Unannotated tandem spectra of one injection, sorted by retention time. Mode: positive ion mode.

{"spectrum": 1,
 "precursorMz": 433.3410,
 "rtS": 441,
 "ions": {"121.1009": 0.10,"147.1170": 0.16,"159.1168": 0.17,"161.1303": 0.22,"173.1325": 0.08,"255.2114": 1.00,"256.2142": 0.11,"273.2210": 0.61,"274.2220": 0.16,"415.3203": 0.08}}

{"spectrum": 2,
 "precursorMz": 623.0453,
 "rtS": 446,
 "ions": {"351.9603": 0.08,"393.9707": 0.16,"413.9787": 0.09,"415.9730": 0.16,"455.9831": 0.19,"475.9923": 0.16,"477.9876": 0.48,"540.0049": 1.00,"541.0068": 0.14,"558.0180": 0.36}}

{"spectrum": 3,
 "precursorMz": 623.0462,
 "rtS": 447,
 "ions": {"351.9579": 0.09,"393.9708": 0.16,"413.9787": 0.11,"415.9723": 0.16,"455.9879": 0.15,"475.9943": 0.25,"477.9899": 0.35,"540.0063": 1.00,"541.0100": 0.09,"558.0161": 0.32}}

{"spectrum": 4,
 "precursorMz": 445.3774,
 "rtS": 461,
 "ions": {"109.1000": 0.04,"137.0956": 0.10,"165.0903": 1.00,"166.0952": 0.10}}

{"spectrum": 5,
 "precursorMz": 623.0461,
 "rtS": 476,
 "ions": {"331.9506": 0.10,"393.9692": 0.13,"413.9778": 0.15,"415.9716": 0.12,"455.9852": 0.14,"475.9917": 0.19,"477.9856": 0.35,"540.0061": 1.00,"541.0057": 0.10,"558.0178": 0.38}}

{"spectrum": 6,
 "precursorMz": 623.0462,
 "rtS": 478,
 "ions": {"329.9569": 0.06,"393.9683": 0.18,"413.9776": 0.09,"415.9714": 0.07,"455.9916": 0.13,"475.9925": 0.17,"477.9875": 0.35,"540.0050": 1.00,"541.0084": 0.17,"558.0197": 0.36}}

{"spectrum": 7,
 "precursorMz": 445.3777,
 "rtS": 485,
 "ions": {"80.9471": 0.06,"90.9759": 0.05,"149.0911": 0.07,"165.0529": 0.06,"165.0908": 1.00,"166.0951": 0.17,"177.0915": 0.07,"189.1254": 0.06,"203.1047": 0.21,"373.1634": 0.05}}

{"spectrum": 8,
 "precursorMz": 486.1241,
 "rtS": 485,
 "ions": {"137.0589": 0.97,"139.0737": 0.77,"158.9637": 0.70,"169.0907": 0.65,"203.1056": 0.64,"236.1413": 1.00,"240.0935": 0.75,"281.1354": 0.82}}

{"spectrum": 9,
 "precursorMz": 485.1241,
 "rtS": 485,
 "ions": {"181.0841": 0.57,"195.0980": 0.68,"209.0786": 0.53,"226.9517": 0.71,"235.1239": 0.56,"237.1094": 1.00,"253.1009": 0.65,"483.2233": 0.50,"483.2608": 0.50}}

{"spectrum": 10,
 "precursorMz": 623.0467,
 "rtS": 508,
 "ions": {"393.9733": 0.23,"395.2563": 0.09,"413.9749": 0.13,"415.9724": 0.12,"455.9877": 0.18,"475.9938": 0.15,"477.9895": 0.32,"540.0070": 1.00,"541.0077": 0.11,"558.0193": 0.33}}

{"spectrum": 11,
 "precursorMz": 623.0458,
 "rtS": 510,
 "ions": {"353.9568": 0.08,"393.9721": 0.17,"395.2581": 0.26,"413.9783": 0.17,"455.9888": 0.17,"475.9940": 0.20,"477.9907": 0.40,"540.0065": 1.00,"541.0059": 0.11,"558.0143": 0.38}}

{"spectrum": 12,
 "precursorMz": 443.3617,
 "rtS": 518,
 "ions": {"95.0848": 0.03,"109.1008": 0.03,"121.0624": 0.03,"123.0419": 0.03,"149.0957": 1.00,"150.0973": 0.12,"165.0890": 0.10}}

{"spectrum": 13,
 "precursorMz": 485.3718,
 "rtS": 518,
 "ions": {"121.0990": 0.41,"184.8858": 0.44,"195.0962": 0.51,"221.1135": 0.38,"237.1091": 0.50,"465.3296": 0.36,"483.3416": 1.00}}

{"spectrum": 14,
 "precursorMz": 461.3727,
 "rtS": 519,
 "ions": {"123.0411": 0.11,"149.0948": 1.00,"150.1020": 0.11,"163.1123": 0.11,"165.0908": 0.72,"191.1068": 0.12,"205.1220": 0.22,"217.1248": 0.12,"231.1399": 0.11,"427.3582": 0.11}}

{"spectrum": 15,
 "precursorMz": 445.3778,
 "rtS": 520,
 "ions": {"69.0697": 0.05,"90.9739": 0.06,"93.0669": 0.05,"121.1004": 0.07,"149.0951": 1.00,"150.0999": 0.10,"165.0911": 0.26,"184.8912": 0.05,"205.1239": 0.04,"399.3254": 0.04}}

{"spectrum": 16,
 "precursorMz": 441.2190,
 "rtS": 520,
 "ions": {"80.0219": 0.06,"81.0690": 0.07,"99.0435": 0.07,"123.0410": 0.12,"149.0956": 1.00,"150.0987": 0.05,"165.0903": 0.14,"219.1380": 0.05,"235.1219": 0.05,"251.1254": 0.05}}

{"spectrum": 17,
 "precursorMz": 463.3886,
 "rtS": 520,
 "ions": {"137.0953": 0.13,"149.0952": 0.77,"163.1116": 0.26,"165.0908": 1.00,"166.0954": 0.13,"175.1079": 0.24,"177.0887": 0.15,"191.1061": 0.19,"205.1233": 0.10,"427.3548": 0.15}}

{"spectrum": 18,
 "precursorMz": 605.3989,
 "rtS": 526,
 "ions": {"161.1290": 0.09,"200.9501": 0.10,"215.1806": 0.12,"229.2006": 0.08,"247.1717": 0.10,"275.2010": 0.15,"322.2618": 0.07,"340.2715": 0.06,"357.2789": 1.00,"358.2801": 0.26}}

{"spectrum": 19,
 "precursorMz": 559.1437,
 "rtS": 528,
 "ions": {"123.0447": 0.44,"165.0474": 0.34,"197.0772": 1.00,"237.1075": 0.38,"351.1794": 0.56,"357.0609": 0.39,"360.8549": 0.35,"557.2904": 0.35}}

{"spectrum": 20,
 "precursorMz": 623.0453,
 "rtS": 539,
 "ions": {"331.9558": 0.09,"393.9709": 0.22,"413.9770": 0.12,"415.9733": 0.15,"455.9901": 0.26,"475.9944": 0.13,"477.9898": 0.40,"540.0070": 1.00,"541.0108": 0.11,"558.0175": 0.29}}

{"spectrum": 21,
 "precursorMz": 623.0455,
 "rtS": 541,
 "ions": {"331.9546": 0.07,"393.9704": 0.20,"413.9750": 0.07,"415.9703": 0.14,"455.9881": 0.14,"475.9955": 0.17,"477.9866": 0.29,"540.0073": 1.00,"541.0091": 0.08,"558.0176": 0.27}}

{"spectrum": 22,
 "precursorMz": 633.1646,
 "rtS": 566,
 "ions": {"90.9797": 0.56,"123.0408": 0.97,"158.9636": 0.56,"163.0695": 0.42,"197.0773": 0.61,"200.9499": 0.63,"226.9508": 1.00,"325.1708": 0.45,"355.0785": 0.58,"362.8537": 0.43}}

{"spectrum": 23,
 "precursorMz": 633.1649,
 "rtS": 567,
 "ions": {"107.0437": 0.22,"123.0418": 0.49,"137.0549": 0.23,"147.0016": 0.23,"221.1136": 0.26,"226.9507": 1.00,"251.1294": 0.25,"349.1571": 0.25,"357.0628": 0.25,"631.4752": 0.27}}

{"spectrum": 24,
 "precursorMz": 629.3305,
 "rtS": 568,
 "ions": {"123.0407": 0.55,"163.0726": 0.50,"184.8914": 1.00,"193.0770": 0.52,"196.1024": 0.52,"200.9494": 0.50,"223.0988": 0.52,"251.1255": 0.52,"345.1273": 0.49,"627.3271": 0.56}}

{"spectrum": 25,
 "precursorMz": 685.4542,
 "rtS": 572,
 "ions": {"123.0407": 1.00,"181.0827": 0.40,"197.0717": 0.45,"226.9511": 0.37,"237.1075": 0.39,"251.1243": 0.49,"265.0997": 0.40,"265.1370": 0.34,"494.2612": 0.36,"683.3270": 0.36}}

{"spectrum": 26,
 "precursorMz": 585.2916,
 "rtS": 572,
 "ions": {"123.0396": 0.14,"181.0811": 0.09,"193.0843": 0.11,"195.0989": 0.10,"223.0937": 0.10,"297.1352": 0.09,"299.1406": 1.00,"300.1466": 0.30,"301.1549": 0.18,"583.3020": 0.11}}

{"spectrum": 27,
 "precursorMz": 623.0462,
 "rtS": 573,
 "ions": {"123.0401": 0.08,"209.0783": 0.09,"351.9599": 0.08,"393.9651": 0.19,"455.9843": 0.11,"475.9950": 0.11,"477.9883": 0.40,"540.0050": 1.00,"541.0049": 0.17,"558.0178": 0.26}}

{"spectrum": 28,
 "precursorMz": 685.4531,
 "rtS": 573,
 "ions": {"123.0414": 1.00,"124.0446": 0.46,"137.0551": 0.46,"184.8878": 0.40,"209.0780": 0.80,"237.1142": 0.84,"267.1153": 0.47,"323.1459": 0.46,"351.1775": 0.42,"383.1655": 0.63}}

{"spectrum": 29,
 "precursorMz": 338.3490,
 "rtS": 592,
 "ions": {"69.0702": 0.67,"81.0696": 0.52,"83.0849": 1.00,"93.0702": 0.42,"95.0854": 0.63,"97.1008": 0.69,"100.0753": 0.50,"109.1011": 0.42,"121.1010": 0.40,"135.1154": 0.43}}

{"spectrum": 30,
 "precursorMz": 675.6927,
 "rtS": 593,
 "ions": {"97.0988": 0.04,"121.1007": 0.05,"125.0960": 0.05,"198.1861": 0.04,"200.9499": 0.05,"303.3047": 0.13,"321.3130": 0.31,"322.3165": 0.09,"338.3418": 1.00,"339.3438": 0.18}}

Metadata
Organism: Homo sapiens
Mass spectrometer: maXis
This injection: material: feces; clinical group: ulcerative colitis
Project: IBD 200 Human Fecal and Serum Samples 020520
